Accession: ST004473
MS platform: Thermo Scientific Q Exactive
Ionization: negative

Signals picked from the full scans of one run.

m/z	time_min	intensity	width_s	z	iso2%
103.022	11.32	1.8e5	29	-	-
154.062	11.32	1.5e6	34	-	-
267.079	11.32	9.7e5	40	-	-
203.056	11.32	3.3e5	20	-	-
453.163	11.32	2.8e5	28	-	-
242.052	11.32	2.2e5	43	-	-
233.103	11.32	2.0e5	7	-	-
363.099	11.32	1.9e5	7	-	-
327.101	11.33	1.6e6	35	-	-
370.157	11.33	1.5e6	28	-	-
189.077	11.33	2.0e5	11	-	-
90.019	11.33	1.3e6	35	-	-
89.043	11.33	1.2e6	33	-	-
565.230	11.33	1.1e6	34	-	-
165.041	11.33	5.1e5	36	-	-
248.194	11.33	2.4e5	14	-	-
75.009	11.34	7.4e5	6	-	-
148.052	11.34	4.0e5	32	-	-
222.047	11.34	9.7e5	32	-	-
136.892	11.34	6.4e5	2	-	-
143.108	11.34	3.6e5	278	-	-
135.895	11.34	2.7e5	1	-	-
247.102	11.35	9.5e5	30	-	-
166.062	11.35	6.7e5	33	-	-
285.002	11.35	5.9e5	42	-	-
239.077	11.35	4.1e5	33	-	-
116.973	11.35	3.1e5	11	-	-
215.033	11.35	2.8e5	24	-	-
191.020	11.35	2.3e5	44	-	-
126.905	11.36	4.5e5	8	-	-
104.035	11.36	3.0e5	34	-	-
117.038	11.36	7.1e5	21	-	-
158.939	11.36	3.1e5	29	-	-
117.929	11.36	2.5e5	44	-	-
140.964	11.36	2.0e5	12	-	-
122.045	11.37	4.9e5	33	-	-
117.059	11.37	2.0e5	3	-	-
75.009	11.38	7.5e5	6	-	-
100.031	11.38	7.1e5	27	-	-
119.017	11.38	8.9e5	17	-	-
244.975	11.38	5.1e5	10	-	-
431.181	11.38	4.4e5	23	-	-
184.979	11.38	3.5e5	3	-	-
393.142	11.39	3.3e5	36	-	-
92.063	11.39	2.2e5	9	-	-
377.147	11.40	3.9e5	35	-	-
392.150	11.40	1.8e5	12	-	-
184.994	11.40	9.1e5	8	-	-
185.171	11.40	2.5e5	10	-	-
148.044	11.40	2.3e5	9	-	-
75.000	11.41	5.1e5	17	-	-
106.041	11.41	4.9e5	1	-	-
250.076	11.41	5.5e5	47	-	-
91.031	11.42	6.6e5	14	-	-
185.174	11.42	3.3e5	7	-	-
378.141	11.43	9.5e5	34	-	-
115.040	11.43	6.4e5	6	-	-
99.009	11.44	4.3e5	15	-	-
247.948	11.44	2.7e5	24	-	-
119.017	11.44	8.3e5	2	-	-
131.044	11.44	3.8e5	35	-	-
243.091	11.44	1.9e5	27	-	-
106.041	11.45	5.4e5	2	-	-
207.058	11.45	2.9e5	43	-	-
232.083	11.45	2.2e5	7	-	-
247.951	11.45	1.8e5	8	-	-
185.171	11.45	2.4e5	3	-	-
373.126	11.46	2.0e5	33	-	-
119.024	11.46	1.9e5	7	-	-
118.023	11.46	7.6e5	11	-	-
245.216	11.47	2.9e5	3	-	-
212.093	11.48	3.9e5	12	-	-
75.009	11.49	7.2e5	1	-	-
87.009	11.49	5.6e5	22	-	-
248.200	11.49	1.8e5	6	-	-
119.017	11.49	8.3e5	3	-	-
126.905	11.49	4.0e5	2	-	-
184.999	11.49	3.0e5	2	-	-
220.946	11.49	2.0e5	5	-	-
103.040	11.50	2.2e5	37	-	-
275.114	11.52	3.5e5	13	-	-
92.007	11.52	1.9e5	5	-	-
184.977	11.53	2.1e5	4	-	-
185.171	11.53	1.9e5	5	-	-
100.031	11.54	5.0e5	5	-	-
131.091	11.54	4.2e5	123	-	-
184.999	11.54	2.3e5	2	-	-
288.109	11.55	2.3e5	7	-	-
136.892	11.56	1.2e6	1	-	-
135.895	11.56	4.9e5	1	-	-
116.973	11.56	3.5e5	6	-	-
223.057	11.56	3.3e5	7	-	-
92.928	11.56	3.0e5	2	-	-
94.925	11.56	2.5e5	2	-	-
103.040	11.56	2.3e5	3	-	-
132.900	11.56	2.2e5	1	-	-
116.973	11.58	3.1e5	28	-	-
140.963	11.58	2.1e5	7	-	-
103.040	11.59	2.0e5	3	-	-
114.056	11.59	1.9e5	21	-	-
141.070	11.60	2.1e5	4	-	-
106.041	11.60	3.1e5	2	-	-
304.061	11.61	8.3e5	13	1	7
184.998	11.62	3.4e5	2	-	-
148.044	11.62	1.8e5	34	-	-
140.964	11.65	2.0e5	6	-	-
185.155	11.66	2.0e5	5	-	-
103.040	11.66	2.0e5	2	-	-
126.905	11.68	4.9e5	38	-	-
141.070	11.69	2.1e5	12	-	-
205.072	11.69	4.3e5	11	1	-
103.040	11.71	2.0e5	4	-	-
106.041	11.78	3.8e5	1	-	-
114.936	11.79	1.0e6	48	-	-
141.071	11.84	2.1e5	3	-	-
114.936	11.85	1.1e6	3	-	-
391.572	11.85	2.0e5	9	-	-
232.083	11.85	1.9e5	8	1	-
784.151	11.85	4.8e5	9	1	-
140.964	11.86	2.1e5	3	-	-
189.041	11.87	4.1e5	18	-	-
138.020	11.88	1.1e6	11	1	-
94.030	11.88	8.9e5	10	-	-
103.040	11.89	1.9e5	6	-	-
141.070	11.91	2.0e5	4	-	-
288.109	11.91	1.8e5	8	1	-
114.936	11.93	1.1e6	5	-	-
140.964	11.93	2.0e5	2	-	-
103.040	11.93	1.8e5	4	-	-
114.936	11.97	1.2e6	2	-	-
296.942	12.00	3.1e5	31	-	-
103.040	12.01	2.0e5	2	-	-
141.072	12.04	1.8e5	10	-	-
114.936	12.06	1.3e6	6	-	-
140.964	12.08	2.1e5	8	-	-
106.041	12.08	3.0e5	2	-	-
205.072	12.10	5.2e5	13	-	-
664.118	12.10	4.0e5	8	-	-
114.936	12.14	1.6e6	4	-	-
191.056	12.15	2.1e5	44	-	-
141.071	12.16	2.0e5	2	-	-
126.905	12.20	3.8e5	3	-	-
177.041	12.23	2.8e5	22	-	-
103.040	12.23	2.0e5	6	-	-
119.017	12.27	1.0e6	64	-	-
172.958	12.28	2.6e5	70	-	-
126.905	12.29	3.8e5	5	-	-
140.965	12.29	2.1e5	4	-	-
142.996	12.30	3.9e5	124	-	-
133.063	12.30	2.2e5	9	-	-
132.965	12.31	2.3e5	10	-	-
152.002	12.31	1.9e5	33	-	-
100.986	12.35	2.5e5	70	-	-
320.093	12.36	1.3e6	16	-	-
296.952	12.36	7.6e5	25	1	49
262.093	12.36	1.8e5	8	1	-
132.965	12.37	2.2e5	8	-	-
193.035	12.38	1.3e6	27	1	-
126.905	12.38	3.6e5	5	-	-
124.984	12.39	1.7e5	60	-	-
181.010	12.43	4.3e5	63	-	-
106.041	12.48	2.9e5	1	-	-
126.905	12.49	3.7e5	4	-	-
141.071	12.51	2.1e5	20	-	-
133.064	12.52	2.2e5	6	-	-
140.963	12.54	2.0e5	3	-	-
149.945	12.55	1.9e5	47	-	-
126.905	12.56	3.4e5	2	-	-
147.947	12.57	4.0e5	55	-	-
133.064	12.57	2.4e5	1	-	-
141.071	12.57	2.1e5	6	-	-
203.869	12.59	1.8e5	15	-	-
212.835	12.61	5.8e5	16	-	-
214.833	12.61	6.1e5	15	-	-
235.954	12.61	3.2e5	41	-	-
223.798	12.61	2.9e5	15	-	-
216.831	12.62	2.8e5	13	-	-
217.836	12.62	1.9e5	28	-	-
106.041	12.62	3.3e5	1	-	-
215.838	12.63	3.6e5	35	-	-
221.801	12.63	2.2e5	19	-	-
126.905	12.64	3.3e5	1	-	-
132.967	12.66	2.3e5	2	-	-
133.065	12.66	2.3e5	4	-	-
133.062	12.70	2.6e5	3	-	-
132.965	12.71	3.7e5	7	-	-
136.024	12.71	3.3e5	31	1	-
140.963	12.71	2.1e5	8	-	-
133.064	12.72	3.6e5	6	-	-
193.065	12.75	2.7e5	8	-	-
175.036	12.77	3.2e5	7	-	-
88.040	12.77	3.5e5	19	-	-
132.030	12.77	1.9e5	7	-	-
126.905	12.78	3.2e5	3	-	-
231.024	12.78	3.1e5	18	-	-
250.031	12.79	2.3e5	21	-	-
403.556	12.79	1.4e6	11	2	-
306.253	12.79	1.8e5	6	-	-
168.028	12.81	1.2e6	11	-	-
228.049	12.81	5.7e5	11	-	-
146.966	12.81	4.0e5	7	-	-
315.081	12.81	2.9e5	7	1	-
475.112	12.81	2.1e5	11	-	-
288.121	12.81	1.1e6	9	1	-
136.024	12.81	4.0e5	6	-	-
132.900	12.81	1.9e5	1	-	-
305.902	12.82	2.9e5	4	-	-
261.987	12.82	2.3e5	9	-	-
808.119	12.82	2.3e5	9	-	-
306.248	12.82	3.3e5	6	-	-
141.071	12.82	2.0e5	2	-	-
245.971	12.82	1.9e5	10	-	-
126.905	12.83	3.6e5	5	-	-
164.039	12.84	1.4e6	8	-	-
221.053	12.85	1.5e6	1	-	-
135.895	12.85	1.4e6	1	-	-
98.967	12.85	1.1e6	1	-	-
136.863	12.85	7.2e5	1	-	-
132.900	12.85	5.7e5	1	-	-
137.892	12.85	4.3e5	1	-	-
136.024	12.85	4.3e5	1	-	-
204.005	12.85	2.3e5	1	-	-
635.143	12.86	2.1e5	12	-	-
308.082	12.86	5.3e5	15	-	-
173.057	12.86	4.6e5	7	1	18
225.004	12.87	8.6e5	23	-	-
133.063	12.87	4.6e5	2	-	-
613.161	12.87	3.4e5	10	1	-
272.089	12.87	3.8e5	14	1	-
361.997	12.87	3.2e5	16	-	-
141.070	12.87	2.1e5	2	-	-
132.868	12.88	1.5e6	2	-	-
98.967	12.88	6.7e5	1	-	-
136.863	12.88	3.7e5	2	-	-
132.900	12.88	3.2e5	2	-	-
137.892	12.88	2.8e5	2	-	-
71.014	12.88	2.3e5	73	-	-
164.039	12.88	1.2e6	3	-	-
134.865	12.88	9.6e5	2	-	-
135.895	12.88	7.9e5	2	-	-
132.966	12.90	4.8e5	3	-	-
305.908	12.90	2.9e5	4	-	-
140.964	12.90	2.1e5	3	-	-
219.563	12.91	1.4e6	7	2	-
440.133	12.91	8.5e5	6	1	-
306.245	12.91	2.6e5	3	-	-
135.019	12.92	4.0e5	33	-	-
382.551	12.92	1.1e6	9	-	-
328.080	12.92	2.1e5	5	-	-
367.057	12.92	2.0e5	8	-	-
164.039	12.93	1.1e6	4	-	-
87.009	12.93	7.6e5	316	-	-
304.061	12.93	7.4e5	15	-	-
136.024	12.93	4.9e5	19	-	-
406.002	12.93	2.5e5	10	-	-
191.056	12.93	2.4e5	15	-	-
217.072	12.93	4.2e5	6	1	-
279.035	12.93	3.3e5	13	-	-
96.929	12.93	3.3e5	2	-	-
118.010	12.93	2.8e5	2	-	-
203.056	12.94	8.9e5	4	1	-
370.128	12.94	4.8e5	6	1	-
235.992	12.94	4.3e5	5	-	-
118.092	12.94	2.9e5	4	-	-
383.052	12.94	2.7e5	7	2	-
426.026	12.95	2.1e5	12	-	-
305.045	12.95	5.6e5	21	-	-
563.124	12.95	4.1e5	7	1	-
219.051	12.95	3.5e5	27	-	-
163.025	12.95	3.1e5	38	-	-
299.025	12.96	2.5e5	7	1	-
245.067	12.96	2.4e5	12	-	-
132.966	12.96	4.6e5	2	-	-
337.035	12.96	2.9e5	4	-	-
314.966	12.96	2.8e5	5	-	-
259.062	12.96	2.2e5	4	-	-
96.930	12.97	1.1e6	2	-	-
260.058	12.97	9.3e5	4	-	-
118.010	12.97	3.1e5	5	-	-
140.964	12.97	2.1e5	2	-	-
138.971	12.97	1.8e5	7	-	-
74.025	12.98	6.5e5	9	-	-
133.064	12.98	4.1e5	3	-	-
402.029	12.99	1.2e6	6	1	6
118.093	12.99	3.0e5	13	-	-
344.006	12.99	2.5e5	6	-	-
628.057	12.99	2.2e5	9	-	-
302.534	12.99	1.1e6	8	2	-
241.994	12.99	4.2e5	8	1	-
293.019	12.99	4.2e5	6	-	-
233.992	12.99	2.3e5	19	-	-
79.957	12.99	1.8e5	8	-	-
216.910	13.00	1.2e6	8	-	-
174.937	13.00	1.1e6	6	-	-
119.054	13.00	9.7e5	23	-	-
196.923	13.00	1.2e6	5	-	-
178.963	13.00	7.4e5	8	-	-
259.840	13.00	2.9e5	3	-	-
238.000	13.00	2.4e5	9	-	-
195.927	13.00	2.2e5	3	-	-
196.931	13.00	2.0e5	3	-	-
160.062	13.01	1.2e6	10	1	-
144.078	13.01	8.7e5	10	1	-
97.959	13.01	8.4e5	6	-	-
196.885	13.01	8.2e5	6	-	-
88.988	13.01	7.7e5	19	-	-
118.942	13.01	7.4e5	9	-	-
252.915	13.01	4.9e5	8	-	-
143.916	13.01	2.2e5	16	-	-
387.036	13.01	2.0e5	5	-	-
294.013	13.03	3.7e5	22	-	-
144.067	13.03	3.0e5	25	-	-
209.009	13.03	2.0e5	8	-	-
129.019	13.07	1.6e6	10	1	-
189.041	13.07	8.9e5	30	1	-
200.054	13.07	6.7e5	23	1	-
85.030	13.07	5.7e5	12	-	-
111.009	13.07	5.2e5	10	-	-
535.037	13.07	3.6e5	7	-	-
72.009	13.07	3.4e5	35	-	-
118.011	13.07	3.3e5	13	-	-
99.926	13.07	3.0e5	29	-	-
390.056	13.07	2.5e5	8	-	-
195.906	13.07	2.3e5	24	-	-
289.068	13.07	1.8e5	7	-	-
353.078	13.09	4.1e5	8	-	-
272.089	13.09	4.0e5	14	-	-
149.009	13.09	2.8e5	17	-	-
299.025	13.09	2.3e5	10	-	-
406.002	13.09	1.7e5	8	-	-
613.141	13.12	1.0e6	8	1	7
115.921	13.12	4.1e5	20	-	-
157.014	13.12	4.0e5	10	-	-
247.094	13.12	2.5e5	10	-	-
566.124	13.12	2.2e5	8	-	-
115.040	13.15	9.1e5	129	-	-
129.056	13.15	6.7e5	333	1	-
432.559	13.15	6.0e5	8	2	-
587.030	13.15	4.8e5	10	1	-
571.069	13.15	3.8e5	8	-	-
189.052	13.15	3.4e5	8	-	-
147.947	13.15	3.0e5	39	-	-
291.084	13.15	2.3e5	7	-	-
127.051	13.17	1.1e6	12	1	-
329.031	13.17	7.1e5	8	1	-
227.065	13.17	7.1e5	13	-	-
252.486	13.17	6.9e5	8	-	-
505.979	13.17	5.2e5	8	-	-
145.119	13.17	3.0e5	13	-	-
167.044	13.17	2.9e5	13	-	-
145.007	13.17	2.7e5	13	-	-
146.059	13.17	2.1e5	12	-	-
447.091	13.17	2.1e5	8	-	-
354.062	13.20	1.5e6	7	1	-
103.040	13.20	3.3e5	275	-	-
165.019	13.20	2.6e5	53	-	-
156.028	13.20	2.4e5	13	-	-
208.058	13.20	2.2e5	13	-	-
249.987	13.20	1.9e5	13	-	-
261.073	13.20	1.8e5	8	-	-
378.098	13.23	2.6e5	8	-	-
248.072	13.23	2.5e5	19	-	-
343.092	13.23	2.1e5	10	-	-
146.966	13.26	8.8e5	10	-	-
235.954	13.26	3.8e5	15	-	-
236.953	13.26	3.1e5	29	-	-
278.001	13.26	2.5e5	10	-	-
140.964	13.26	2.3e5	20	-	-
610.114	13.26	2.2e5	12	-	-
194.906	13.29	1.5e6	24	-	-
78.959	13.29	2.8e5	8	-	-
171.007	13.32	1.1e6	15	1	-
174.016	13.32	5.4e5	13	-	-
261.062	13.32	1.8e5	26	-	-
338.067	13.34	1.2e6	8	1	3
323.029	13.34	9.8e5	12	1	-
289.010	13.34	9.8e5	8	2	-
333.060	13.34	8.3e5	8	-	-
296.052	13.34	5.5e5	8	-	-
300.049	13.34	3.0e5	17	-	-
313.975	13.34	2.3e5	8	-	-
601.010	13.34	2.2e5	8	-	-
110.985	13.38	7.1e5	15	-	-
535.085	13.38	6.2e5	10	2	-
205.036	13.38	4.4e5	20	-	-
186.038	13.38	3.7e5	15	-	-
166.975	13.38	3.1e5	27	-	-
92.975	13.38	2.3e5	327	-	-
141.071	13.38	2.1e5	36	-	-
540.054	13.40	5.7e5	10	1	-
101.024	13.40	5.5e5	220	-	-
131.083	13.43	1.1e6	14	1	-
318.096	13.43	4.8e5	8	-	-
140.965	13.43	1.7e5	12	-	-
275.125	13.48	8.9e5	8	1	-
445.054	13.48	2.6e5	8	-	-
187.109	13.48	2.2e5	10	-	-
287.100	13.48	2.1e5	13	-	-
275.078	13.48	1.9e5	14	-	-
742.069	13.51	1.3e6	11	1	-
